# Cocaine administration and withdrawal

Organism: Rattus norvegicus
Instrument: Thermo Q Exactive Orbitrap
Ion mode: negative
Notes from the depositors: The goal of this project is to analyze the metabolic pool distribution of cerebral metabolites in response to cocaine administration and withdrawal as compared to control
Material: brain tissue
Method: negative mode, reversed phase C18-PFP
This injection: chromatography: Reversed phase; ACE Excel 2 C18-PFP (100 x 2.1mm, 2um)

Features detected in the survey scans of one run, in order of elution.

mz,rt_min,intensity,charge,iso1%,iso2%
811.9,5.47,4.0e4,-,-,-
923.7,5.47,3.9e4,-,-,-
640.4,5.48,1.4e5,-,-,-
613.0,5.48,1.4e5,1,40,12
552.2,5.48,4.9e4,-,-,-
269.3,5.49,3.5e6,1,18,2
331.3,5.49,2.5e6,1,24,-
248.2,5.49,2.1e5,1,20,5
667.4,5.49,4.8e4,-,-,-
661.8,5.49,4.6e4,-,-,-
900.3,5.49,4.5e4,-,-,-
314.9,5.49,4.1e4,-,-,-
645.5,5.49,4.2e4,-,-,-
302.5,5.50,6.3e4,-,-,-
205.2,5.51,9.6e5,1,13,2
450.4,5.51,1.4e5,1,26,-
849.5,5.51,5.0e4,-,-,-
319.4,5.51,4.8e4,1,29,-
876.3,5.51,1.9e5,1,63,22
847.3,5.51,9.9e4,-,-,-
850.5,5.51,4.6e4,1,40,-
307.3,5.52,7.7e5,1,23,4
834.6,5.52,4.8e4,-,-,-
832.6,5.53,5.1e4,-,-,-
357.3,5.53,6.6e4,1,28,-
895.0,5.53,4.7e4,-,-,-
887.2,5.55,1.8e5,-,-,-
890.2,5.55,8.6e4,-,-,-
860.3,5.55,6.8e4,-,-,-
833.6,5.55,5.9e4,-,-,-
295.3,5.55,4.6e5,1,20,-
500.4,5.55,1.1e5,1,26,7
476.3,5.57,3.1e5,1,34,-
862.3,5.57,5.0e4,-,-,-
318.6,5.58,2.5e7,1,18,2
317.6,5.58,5.8e6,-,-,-
637.5,5.58,8.6e5,1,29,-
316.5,5.58,7.5e5,-,-,-
636.6,5.58,4.0e5,-,-,-
364.2,5.58,2.9e5,1,15,5
635.8,5.58,2.3e5,-,-,-
363.4,5.58,1.4e5,-,-,-
859.8,5.58,7.8e4,-,-,-
620.6,5.58,5.3e4,-,-,-
351.3,5.58,3.9e4,-,-,-
650.7,5.58,3.8e4,-,-,-
431.2,5.58,3.7e4,-,-,-
345.3,5.59,2.4e5,-,-,-
616.2,5.59,6.4e4,1,49,-
634.7,5.59,4.9e4,-,-,-
602.2,5.59,1.7e5,1,38,-
333.4,5.59,1.2e5,1,17,-
283.3,5.61,2.1e7,1,19,2
566.9,5.61,7.3e5,1,26,5
329.0,5.61,3.0e5,1,15,-
810.6,5.61,9.1e4,-,-,-
848.4,5.61,6.6e4,-,-,-
346.4,5.61,8.8e4,-,-,-
328.4,5.61,4.5e4,-,-,-
726.7,5.62,4.0e4,1,56,-
309.4,5.65,6.1e5,1,25,6
645.7,5.65,5.3e4,-,-,-
478.3,5.66,1.8e5,1,26,-
567.9,5.66,4.4e4,-,-,-
554.1,5.66,3.7e4,1,41,-
452.4,5.67,6.0e4,1,29,-
297.3,5.68,9.3e4,1,19,-
796.3,5.68,4.0e4,1,55,-
796.1,5.70,4.0e4,-,-,-
886.5,5.71,9.9e4,-,-,-
299.4,5.71,4.3e4,1,24,-
478.4,5.72,8.5e5,1,28,5
958.0,5.72,4.5e4,-,-,-
297.3,5.73,9.8e4,1,21,-
561.7,5.73,5.7e4,1,29,-
617.9,5.73,4.9e4,1,47,-
956.9,5.73,4.6e4,-,-,-
695.4,5.73,4.5e4,1,62,20
604.2,5.74,4.2e4,1,45,-
517.5,5.74,3.6e4,-,-,-
860.5,5.75,6.6e4,-,-,-
894.9,5.75,5.9e4,-,-,-
459.5,5.75,3.5e4,1,40,-
580.1,5.76,9.1e4,1,28,-
389.2,5.77,2.2e5,1,26,8
594.1,5.77,6.8e4,1,43,-
301.3,5.77,6.6e4,1,23,-
859.6,5.79,4.8e4,-,-,-
277.2,5.81,1.7e5,1,24,-
394.6,5.81,5.0e4,-,-,-
259.2,5.81,4.7e4,1,18,-
365.2,5.82,6.3e4,1,24,-
350.8,5.82,5.9e4,1,24,-
958.0,5.82,3.5e4,-,-,-
872.7,5.83,8.7e4,-,-,-
400.8,5.85,4.9e4,1,25,-
356.9,5.86,3.8e4,1,31,-
311.3,5.87,4.6e5,1,26,5
831.6,5.87,4.9e4,-,-,-
253.3,5.88,1.8e5,1,16,-
326.9,5.88,7.2e4,1,12,-
370.9,5.89,7.5e4,1,15,-
862.3,5.92,6.0e4,-,-,-
415.1,5.92,5.4e4,1,22,-
891.2,5.92,3.8e4,-,-,-
570.0,5.92,3.7e4,1,22,-
480.3,5.93,3.4e5,1,34,6
659.6,5.93,8.7e4,1,51,-
279.3,5.93,6.6e4,-,-,-
886.1,5.93,5.1e4,-,-,-
367.4,5.95,5.2e4,-,-,-
391.2,5.96,2.6e5,1,26,6
303.3,5.96,1.9e5,1,26,5
285.3,5.96,1.5e5,1,25,5
377.0,5.96,7.8e4,1,22,-
420.6,5.96,6.2e4,-,-,-
317.2,5.96,3.5e4,1,29,-
901.3,5.97,3.9e4,-,-,-
965.1,5.98,7.7e4,-,-,-
596.0,5.99,8.6e4,1,27,-
582.1,6.00,9.3e4,1,30,14
965.7,6.00,5.3e4,1,16,-
279.3,6.01,5.2e5,1,18,-
396.9,6.01,2.5e5,1,20,7
352.8,6.01,2.1e5,1,23,-
894.6,6.01,4.1e4,-,-,-
895.2,6.02,3.9e4,-,-,-
647.7,6.04,1.3e5,-,-,-
445.4,6.04,1.3e5,1,40,17
959.0,6.04,3.5e4,-,-,-
417.3,6.06,7.0e4,1,26,-
903.3,6.06,3.6e4,-,-,-
888.3,6.07,1.1e5,-,-,-
890.2,6.07,8.6e4,-,-,-
648.7,6.07,6.1e4,-,-,-
646.7,6.12,3.1e5,-,-,-
889.2,6.12,1.1e5,-,-,-
409.4,6.13,1.6e5,1,29,6
978.6,6.13,4.1e4,-,-,-
811.7,6.13,3.7e4,-,-,-
887.2,6.14,1.7e5,-,-,-
759.6,6.14,4.5e4,-,-,-
874.4,6.15,2.0e5,-,-,-
926.2,6.15,4.1e4,-,-,-
305.4,6.15,3.7e4,1,18,-
925.7,6.16,4.4e4,1,42,-
956.9,6.16,3.5e4,-,-,-
872.7,6.17,7.5e4,-,-,-
886.4,6.19,6.9e4,-,-,-
897.2,6.19,5.2e4,-,-,-
875.3,6.20,2.6e5,-,-,-
902.3,6.20,5.9e4,-,-,-
863.4,6.20,4.9e4,-,-,-
873.3,6.21,3.5e5,-,-,-
864.2,6.21,4.5e4,1,27,-
281.3,6.21,6.1e4,1,25,-
895.0,6.22,6.4e4,1,73,-
861.5,6.23,5.3e4,-,-,-
978.8,6.24,4.2e4,1,70,-
400.9,6.27,4.9e4,1,10,-
